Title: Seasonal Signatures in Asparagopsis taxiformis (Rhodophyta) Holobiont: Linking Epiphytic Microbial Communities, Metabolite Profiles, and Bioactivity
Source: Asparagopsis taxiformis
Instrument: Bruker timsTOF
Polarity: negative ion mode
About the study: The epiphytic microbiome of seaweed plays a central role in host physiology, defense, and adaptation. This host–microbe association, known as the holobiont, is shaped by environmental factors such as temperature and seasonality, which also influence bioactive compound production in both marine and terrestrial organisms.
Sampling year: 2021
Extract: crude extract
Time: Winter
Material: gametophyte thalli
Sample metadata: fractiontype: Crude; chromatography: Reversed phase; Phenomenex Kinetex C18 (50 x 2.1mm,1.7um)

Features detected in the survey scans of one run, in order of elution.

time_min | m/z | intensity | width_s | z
0.18 | 278.8845 | 1.2e3 | 11 | -
0.45 | 179.0563 | 5.5e3 | 15 | -
0.45 | 119.0350 | 5.1e3 | 15 | -
0.45 | 101.0245 | 3.0e3 | 15 | -
0.48 | 178.8927 | 5.8e3 | 7 | -
0.48 | 323.0242 | 5.1e3 | 13 | -
0.48 | 161.0111 | 5.1e3 | 19 | -
0.48 | 145.0620 | 4.7e3 | 11 | -
0.48 | 325.0236 | 4.6e3 | 9 | -
0.48 | 518.9956 | 3.9e3 | 9 | -
0.48 | 132.0302 | 3.3e3 | 7 | -
0.48 | 215.0230 | 3.1e3 | 9 | -
0.51 | 308.8004 | 5.2e3 | 7 | -
0.51 | 158.9249 | 5.2e3 | 7 | -
0.51 | 106.9722 | 4.7e3 | 7 | -
0.51 | 400.7701 | 4.0e3 | 7 | -
0.51 | 166.0179 | 4.0e3 | 9 | -
0.51 | 300.7894 | 3.8e3 | 7 | -
0.51 | 132.9697 | 3.6e3 | 7 | -
0.51 | 142.9985 | 3.1e3 | 13 | -
0.54 | 200.8803 | 6.0e3 | 13 | -
0.54 | 436.9919 | 5.8e3 | 11 | -
0.54 | 458.8963 | 5.2e3 | 7 | -
0.54 | 397.7881 | 4.4e3 | 9 | -
0.54 | 311.0406 | 4.3e3 | 11 | -
0.54 | 258.8113 | 4.2e3 | 7 | -
0.54 | 403.7824 | 3.6e3 | 9 | -
0.54 | 419.0856 | 3.0e3 | 11 | -
0.54 | 372.8257 | 3.0e3 | 7 | -
0.57 | 299.0065 | 5.8e3 | 13 | -
0.57 | 321.0686 | 5.3e3 | 14 | -
0.57 | 345.0001 | 5.2e3 | 12 | -
0.57 | 322.9303 | 4.7e3 | 8 | -
0.57 | 241.0183 | 4.5e3 | 9 | -
0.57 | 380.9175 | 4.2e3 | 8 | -
0.57 | 350.9248 | 4.1e3 | 11 | -
0.57 | 342.8348 | 3.8e3 | 7 | -
0.57 | 320.9320 | 3.8e3 | 8 | -
0.57 | 425.0407 | 3.7e3 | 13 | -
0.57 | 178.9200 | 3.5e3 | 8 | -
0.57 | 348.9272 | 3.2e3 | 11 | -
0.60 | 381.0068 | 5.2e3 | 13 | -
0.60 | 353.8798 | 4.8e3 | 9 | -
0.60 | 398.8257 | 4.5e3 | 11 | -
0.60 | 172.9944 | 3.9e3 | 10 | -
0.60 | 287.0113 | 3.7e3 | 10 | -
0.60 | 446.7704 | 3.4e3 | 12 | -
0.60 | 315.0068 | 2.1e3 | 9 | -
0.64 | 466.7669 | 5.4e3 | 12 | -
0.64 | 317.0048 | 5.3e3 | 14 | -
0.64 | 346.9274 | 4.7e3 | 13 | -
0.64 | 344.6739 | 4.0e3 | 11 | -
0.64 | 144.9993 | 3.7e3 | 10 | -
0.64 | 445.7748 | 3.7e3 | 13 | -
0.64 | 444.7733 | 3.4e3 | 14 | -
0.64 | 312.8228 | 3.3e3 | 20 | -
0.64 | 468.7652 | 3.0e3 | 10 | -
0.64 | 449.7703 | 3.0e3 | 12 | -
0.64 | 374.9925 | 2.9e3 | 13 | -
0.64 | 464.7692 | 2.6e3 | 12 | -
0.64 | 129.0046 | 2.6e3 | 15 | -
0.64 | 336.9279 | 2.0e3 | 10 | -
0.64 | 117.0045 | 1.9e3 | 10 | -
0.64 | 306.9319 | 1.7e3 | 9 | -
0.64 | 158.9979 | 1.6e3 | 7 | -
0.67 | 342.6751 | 5.1e3 | 13 | -
0.67 | 340.6770 | 2.8e3 | 10 | -
0.67 | 115.0251 | 2.5e3 | 12 | -
0.67 | 160.9770 | 2.5e3 | 16 | -
0.67 | 101.0094 | 1.7e3 | 8 | -
0.69 | 132.9822 | 2.4e3 | 36 | -
0.69 | 302.9884 | 2.1e3 | 7 | -
0.72 | 312.9222 | 4.7e3 | 6 | -
0.77 | 392.6608 | 5.3e3 | 14 | -
0.77 | 111.9301 | 4.4e3 | 19 | -
0.77 | 142.9486 | 2.4e3 | 19 | -
0.77 | 215.8489 | 1.8e3 | 12 | -
0.79 | 388.6626 | 3.9e3 | 19 | -
0.79 | 334.8153 | 3.3e3 | 19 | -
0.79 | 299.8753 | 2.6e3 | 51 | -
0.79 | 394.6568 | 2.0e3 | 8 | -
0.79 | 292.7734 | 1.7e3 | 17 | -
0.82 | 261.8374 | 3.2e3 | 13 | -
0.82 | 263.8351 | 3.0e3 | 13 | -
0.82 | 336.8130 | 2.2e3 | 22 | -
0.84 | 140.9516 | 3.7e3 | 19 | -
0.84 | 515.5680 | 2.2e3 | 72 | -
0.84 | 517.5660 | 1.7e3 | 15 | -
0.84 | 332.8171 | 1.5e3 | 12 | -
0.84 | 161.9183 | 1.4e3 | 12 | -
0.89 | 256.8455 | 3.3e3 | 45 | -
0.91 | 435.6524 | 4.9e3 | 25 | -
0.91 | 444.6425 | 1.2e3 | 6 | -
0.93 | 439.6474 | 2.3e3 | 33 | -
0.96 | 194.9422 | 1.1e3 | 15 | -
1.02 | 442.6423 | 2.2e3 | 36 | -
1.25 | 176.9299 | 1.6e3 | 11 | -
1.27 | 517.5662 | 1.3e3 | 8 | -
1.36 | 124.9382 | 4.4e3 | 39 | -
1.36 | 164.9090 | 2.9e3 | 36 | -
1.36 | 218.8312 | 1.5e3 | 35 | -
1.39 | 126.9357 | 1.7e3 | 45 | -
1.57 | 176.9295 | 2.4e3 | 16 | -
1.62 | 178.9255 | 1.9e3 | 36 | -
1.69 | 172.8832 | 1.5e3 | 26 | -
1.71 | 214.8350 | 1.1e3 | 7 | -
1.86 | 444.6433 | 1.3e3 | 14 | -
2.08 | 531.6297 | 5.7e3 | 97 | -
2.10 | 444.6430 | 1.4e3 | 30 | -
2.13 | 515.5686 | 1.4e3 | 10 | -
2.17 | 448.6497 | 4.9e3 | 71 | -
2.17 | 204.8651 | 4.9e3 | 56 | -
2.17 | 517.5654 | 1.1e3 | 8 | -
2.22 | 128.8934 | 3.3e3 | 176 | -
2.22 | 202.8674 | 2.9e3 | 58 | -
2.24 | 404.7248 | 4.4e3 | 92 | -
2.29 | 206.8623 | 2.5e3 | 45 | -
2.32 | 337.7402 | 5.1e3 | 133 | -
2.34 | 416.7829 | 1.4e3 | 25 | -
2.65 | 256.9021 | 1.4e3 | 15 | -
2.78 | 444.6434 | 1.5e3 | 11 | -
2.80 | 176.9360 | 4.0e3 | 159 | -
2.82 | 416.7829 | 1.5e3 | 20 | -
2.87 | 166.8977 | 3.2e3 | 89 | -
2.94 | 316.7922 | 1.5e3 | 4 | -
2.96 | 174.9927 | 1.4e3 | 15 | -
3.02 | 426.6938 | 3.5e3 | 83 | -
3.02 | 450.7766 | 1.4e3 | 22 | -
3.07 | 256.9029 | 1.3e3 | 22 | -
3.13 | 250.8125 | 5.3e3 | 96 | -
3.13 | 244.9319 | 2.9e3 | 48 | -
3.16 | 246.8170 | 3.7e3 | 89 | -
3.32 | 227.8307 | 1.5e3 | 143 | -
3.56 | 214.8352 | 1.4e3 | 15 | -
3.57 | 334.8152 | 3.6e3 | 25 | -
3.59 | 336.8125 | 2.4e3 | 28 | -
3.61 | 192.8787 | 5.6e3 | 34 | -
3.63 | 196.8728 | 4.2e3 | 32 | -
3.63 | 218.8312 | 1.9e3 | 180 | -
3.68 | 328.8796 | 1.7e3 | 68 | -
3.71 | 296.7417 | 1.7e3 | 30 | -
3.73 | 332.8168 | 1.6e3 | 30 | -
3.73 | 298.7398 | 1.2e3 | 9 | -
3.76 | 394.8510 | 1.5e3 | 10 | -
3.83 | 214.8351 | 1.6e3 | 7 | -
3.88 | 330.7209 | 3.4e3 | 42 | -
3.88 | 398.7099 | 1.4e3 | 27 | -
3.90 | 141.0170 | 2.7e3 | 102 | -
3.90 | 324.7275 | 1.9e3 | 48 | -
3.92 | 246.9296 | 1.3e3 | 14 | -
3.93 | 274.8206 | 2.8e3 | 27 | -
3.93 | 400.7078 | 1.8e3 | 40 | -
3.95 | 356.7179 | 2.2e3 | 49 | -
3.97 | 272.8230 | 1.9e3 | 10 | -
3.97 | 138.8752 | 1.4e3 | 19 | -
3.99 | 326.7254 | 5.9e3 | 40 | -
3.99 | 148.9462 | 3.9e3 | 42 | -
3.99 | 354.7207 | 1.9e3 | 32 | -
4.02 | 372.8230 | 3.8e3 | 43 | -
4.04 | 466.6644 | 2.2e3 | 31 | -
4.05 | 464.6664 | 2.4e3 | 30 | -
4.12 | 222.9152 | 2.5e3 | 86 | -
4.12 | 380.7631 | 1.5e3 | 8 | -
4.16 | 394.8514 | 1.2e3 | 14 | -
4.16 | 214.8349 | 1.2e3 | 12 | -
4.17 | 114.8956 | 5.1e3 | 22 | -
4.17 | 242.8205 | 3.7e3 | 17 | -
4.17 | 118.8905 | 2.0e3 | 17 | -
4.17 | 378.7649 | 1.1e3 | 12 | -
4.19 | 334.8966 | 3.0e3 | 74 | -
4.21 | 276.8089 | 2.5e3 | 12 | -
4.21 | 278.8076 | 1.6e3 | 23 | -
4.23 | 334.8153 | 1.5e3 | 8 | -
4.24 | 400.8682 | 1.8e3 | 44 | -
4.28 | 424.7756 | 2.9e3 | 12 | -
4.29 | 420.1877 | 2.5e3 | 4 | -
4.29 | 422.7777 | 2.0e3 | 12 | -
4.33 | 315.1356 | 1.3e3 | 15 | -
4.33 | 138.8752 | 1.3e3 | 5 | -
4.35 | 312.9143 | 1.5e3 | 41 | -
4.36 | 368.8919 | 2.0e3 | 35 | -
4.40 | 360.7366 | 2.4e3 | 24 | -
4.43 | 358.7386 | 2.0e3 | 22 | -
4.50 | 370.8888 | 2.7e3 | 39 | -
4.50 | 437.1935 | 1.6e3 | 13 | -
4.52 | 154.9308 | 1.8e3 | 32 | -
4.52 | 100.9859 | 1.4e3 | 27 | -
4.52 | 347.1255 | 1.2e3 | 5 | -
4.53 | 280.7780 | 4.6e3 | 33 | -
4.53 | 224.8777 | 1.4e3 | 15 | -
4.55 | 286.7708 | 4.1e3 | 33 | -
4.62 | 416.8380 | 1.8e3 | 38 | -
4.64 | 414.8390 | 2.6e3 | 35 | -
4.64 | 144.0455 | 2.0e3 | 13 | -
4.64 | 412.8424 | 1.5e3 | 28 | -
4.64 | 178.8445 | 1.5e3 | 15 | -
4.69 | 180.8422 | 1.5e3 | 19 | -
4.71 | 246.9277 | 1.5e3 | 31 | -
4.73 | 184.8230 | 4.3e3 | 161 | -
4.73 | 454.7456 | 3.5e3 | 12 | -
